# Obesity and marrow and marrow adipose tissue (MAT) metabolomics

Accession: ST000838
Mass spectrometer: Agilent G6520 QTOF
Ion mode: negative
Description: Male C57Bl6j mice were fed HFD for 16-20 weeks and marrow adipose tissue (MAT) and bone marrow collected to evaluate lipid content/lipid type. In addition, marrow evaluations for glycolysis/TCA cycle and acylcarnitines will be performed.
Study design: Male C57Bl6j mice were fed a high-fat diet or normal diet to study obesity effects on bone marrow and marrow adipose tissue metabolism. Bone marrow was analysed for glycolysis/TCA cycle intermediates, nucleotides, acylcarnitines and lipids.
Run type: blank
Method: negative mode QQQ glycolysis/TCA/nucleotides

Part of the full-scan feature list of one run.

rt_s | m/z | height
1035 | 499.275 | 8.1e2
1035 | 474.261 | 6.8e2
1035 | 395.869 | 6.0e2
1036 | 330.920 | 1.1e3
1036 | 133.014 | 9.7e2
1036 | 418.228 | 8.1e2
1036 | 248.047 | 7.3e2
1037 | 257.928 | 1.1e3
1037 | 168.989 | 9.4e2
1037 | 270.906 | 7.5e2
1037 | 516.282 | 6.9e2
1037 | 156.947 | 6.1e2
1037 | 579.333 | 6.1e2
1037 | 317.093 | 6.0e2
1037 | 514.297 | 6.0e2
1038 | 447.270 | 9.0e2
1038 | 445.249 | 7.2e2
1038 | 528.300 | 6.3e2
1038 | 194.993 | 5.5e2
1039 | 314.906 | 1.1e3
1039 | 195.993 | 1.1e3
1039 | 257.821 | 9.7e2
1039 | 238.980 | 7.0e2
1039 | 250.984 | 6.7e2
1039 | 155.947 | 6.7e2
1039 | 132.868 | 6.1e2
1040 | 233.058 | 7.5e2
1040 | 388.130 | 7.4e2
1040 | 338.896 | 6.3e2
1041 | 348.879 | 9.4e2
1041 | 316.064 | 7.6e2
1041 | 519.278 | 6.2e2
1042 | 416.271 | 8.5e2
1043 | 673.348 | 9.2e2
1043 | 460.235 | 7.6e2
1043 | 516.296 | 6.7e2
1043 | 276.055 | 6.3e2
1043 | 636.359 | 6.2e2
1043 | 699.351 | 6.0e2
1043 | 404.996 | 5.4e2
